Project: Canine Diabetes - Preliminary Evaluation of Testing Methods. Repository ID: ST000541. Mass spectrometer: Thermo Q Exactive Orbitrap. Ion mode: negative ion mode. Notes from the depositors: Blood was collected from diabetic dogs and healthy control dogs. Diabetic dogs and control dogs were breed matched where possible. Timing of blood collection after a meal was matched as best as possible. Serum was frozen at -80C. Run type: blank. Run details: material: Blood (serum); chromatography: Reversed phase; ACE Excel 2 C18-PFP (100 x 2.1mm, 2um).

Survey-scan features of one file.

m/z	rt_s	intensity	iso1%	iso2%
158.0549	963	3.8e4	-	-
180.0777	963	3.6e4	-	-
168.0777	963	3.5e4	-	-
207.9345	963	3.5e4	-	-
119.0486	963	3.4e4	-	-
125.9289	963	3.3e4	-	-
158.0359	964	3.4e4	-	-
185.0467	964	3.1e4	-	-
133.0407	965	7.6e4	-	-
135.0565	965	6.1e4	-	-
137.0468	965	4.9e4	-	-
191.0939	965	4.7e4	-	-
275.0110	965	4.0e4	-	-
117.0288	965	3.9e4	-	-
243.0996	965	3.7e4	-	-
111.0393	965	3.5e4	-	-
177.0418	965	3.4e4	-	-
134.0554	965	3.4e4	-	-
174.0671	965	3.3e4	-	-
205.0730	965	3.3e4	-	-
164.0580	965	3.2e4	-	-
84.0279	965	5.7e4	-	-
98.0356	965	4.2e4	-	-
340.8590	966	3.5e4	-	-
288.8367	967	3.8e4	-	-
284.8413	967	3.5e4	-	-
223.0736	968	5.0e4	-	-
162.0783	968	3.1e4	-	-
118.0045	968	4.4e4	-	-
156.0315	968	4.4e4	-	-
117.0605	970	5.5e4	-	-
116.7952	971	5.2e4	-	-
139.0511	971	3.4e4	-	-
180.9234	971	3.2e4	-	-
354.8285	971	3.6e4	-	-
228.0889	971	3.4e4	-	-
116.7979	971	3.4e4	-	-
164.0827	972	3.5e4	-	-
123.9019	972	2.3e5	-	-
93.0092	972	8.8e4	-	-
96.0564	972	6.6e4	-	-
98.0356	972	4.5e4	-	-
148.0629	972	3.9e4	-	-
135.0201	972	3.9e4	-	-
90.9810	972	3.2e4	-	-
125.0550	972	3.1e4	-	-
98.9388	972	1.5e5	-	-
847.5663	972	4.3e4	-	-
131.0443	973	6.4e4	-	-
151.0623	973	5.8e4	-	-
81.0453	973	4.6e4	-	-
134.0597	973	3.7e4	-	-
121.0598	973	4.9e4	-	-
188.0941	973	4.5e4	-	-
106.0120	973	3.8e4	-	-
230.1043	973	3.6e4	-	-
187.0735	973	3.6e4	-	-
158.0550	973	3.6e4	-	-
176.0464	973	3.2e4	-	-
147.0675	973	3.1e5	8	-
155.0363	973	2.0e5	-	-
144.0565	973	1.6e5	-	-
141.0207	973	1.4e5	-	-
170.0471	973	1.3e5	-	-
135.0677	973	1.2e5	-	-
196.0627	973	1.1e5	-	-
146.0360	973	1.1e5	-	-
133.0407	973	1.0e5	-	-
132.0204	973	1.0e5	-	-
147.0311	973	1.0e5	-	-
188.0576	973	9.9e4	-	-
156.0315	973	9.6e4	-	-
150.0307	973	8.9e4	-	-
146.0550	973	8.7e4	-	-
200.0939	973	8.7e4	-	-
183.0674	973	8.7e4	-	-
132.0395	973	8.0e4	-	-
144.0444	973	7.7e4	-	-
146.0472	973	7.4e4	-	-
216.0888	973	7.4e4	-	-
118.0046	973	7.3e4	-	-
152.0464	973	7.1e4	-	-
223.0736	973	6.8e4	-	-
128.0254	973	6.8e4	-	-
132.0318	973	6.8e4	-	-
200.0577	973	6.7e4	-	-
117.0287	973	6.0e4	-	-
158.0723	973	5.8e4	-	-
167.0363	973	5.3e4	-	-
179.0574	973	5.3e4	-	-
174.0423	973	5.2e4	-	-
239.1048	973	5.1e4	-	-
201.0780	973	5.1e4	-	-
119.0487	973	5.0e4	-	-
229.0843	973	4.9e4	-	-
178.0621	973	4.9e4	-	-
133.0599	973	4.8e4	-	-
241.0840	973	4.6e4	-	-
154.0621	973	4.4e4	-	-
168.0314	973	4.4e4	-	-
174.0670	973	4.4e4	-	-
162.0783	973	4.3e4	-	-
144.0201	973	4.3e4	-	-
168.0776	973	4.3e4	-	-
123.0316	973	4.1e4	-	-
189.0416	973	3.8e4	-	-
119.0440	973	3.7e4	-	-
197.0580	973	3.7e4	-	-
203.0571	973	3.7e4	-	-
185.0466	973	3.7e4	-	-
114.0098	973	3.6e4	-	-
226.0734	973	3.5e4	-	-
155.0460	973	3.5e4	-	-
201.0889	973	3.4e4	-	-
145.0155	973	3.4e4	-	-
149.0831	973	3.3e4	-	-
99.0199	973	3.2e4	-	-
151.0511	973	3.1e4	-	-
840.6096	973	3.1e4	-	-
112.9984	974	7.7e4	-	-
177.0417	975	3.8e4	-	-
93.0283	975	3.1e4	-	-
93.0092	975	7.7e4	-	-
252.1001	975	4.7e4	-	-
144.0318	975	4.7e4	-	-
181.0519	975	4.5e4	-	-
158.0360	975	4.4e4	-	-
203.0937	975	3.8e4	-	-
199.0625	975	3.2e4	-	-
99.9253	975	2.5e5	-	-
533.1811	975	6.3e4	-	-
127.8972	976	3.8e4	-	-
123.0394	976	3.1e4	-	-
150.9163	977	7.1e4	-	-
117.0605	978	5.4e4	-	-
154.0622	978	3.7e4	-	-
794.5516	978	3.6e4	-	-
116.7953	979	3.5e4	-	-
180.9234	979	3.2e4	-	-
158.0722	979	3.4e4	-	-
99.9253	979	2.5e5	-	-
878.5914	979	5.6e4	-	-
187.0977	980	3.3e4	-	-
277.0091	980	3.1e4	-	-
431.1947	981	3.2e4	-	-
106.0699	981	3.5e4	-	-
112.9986	981	7.8e4	-	-
116.9636	982	1.0e5	-	-
928.5284	982	8.3e4	-	-
141.0207	984	1.0e5	-	-
108.0566	984	9.5e4	-	-
193.0728	984	4.8e4	-	-
162.0783	984	4.1e4	-	-
154.0411	984	3.5e4	-	-
164.0827	984	3.4e4	-	-
187.0624	984	1.0e5	-	-
182.0471	984	9.5e4	-	-
196.0626	984	7.6e4	-	-
200.0939	984	7.1e4	-	-
211.0737	984	6.2e4	-	-
128.0253	984	5.3e4	-	-
185.0830	984	5.1e4	-	-
191.0936	984	4.6e4	-	-
137.0468	984	4.6e4	-	-
117.0289	984	4.5e4	-	-
252.1000	984	4.1e4	-	-
164.0658	984	3.9e4	-	-
243.0995	984	3.8e4	-	-
140.0254	984	3.6e4	-	-
114.0098	984	3.5e4	-	-
158.0359	984	3.5e4	-	-
142.0157	984	3.4e4	-	-
208.0627	984	3.2e4	-	-
117.0458	984	3.1e4	-	-
167.0363	984	4.8e4	-	-
93.0283	984	4.1e4	-	-
196.0724	985	3.8e4	-	-
104.0252	986	2.4e5	-	-
80.0249	986	1.1e5	-	-
98.0356	986	5.2e4	-	-
81.0453	986	4.4e4	-	-
124.0276	986	3.9e4	-	-
181.0518	986	3.9e4	-	-
79.0296	986	3.9e4	-	-
94.0042	986	3.8e4	-	-
88.0035	986	3.6e4	-	-
94.0406	986	3.2e4	-	-
117.0606	986	5.9e4	-	-
188.0940	986	3.2e4	-	-
132.0394	987	5.5e4	-	-
158.0549	987	3.9e4	-	-
118.0044	987	3.9e4	-	-
221.8003	987	3.4e4	-	-
927.5248	987	1.7e5	-	-
144.0316	988	3.3e4	-	-
116.7953	988	4.4e4	-	-
106.0120	988	3.2e4	-	-
879.5948	988	3.5e4	-	-
223.7981	989	5.2e4	-	-
99.9253	989	2.4e5	-	-
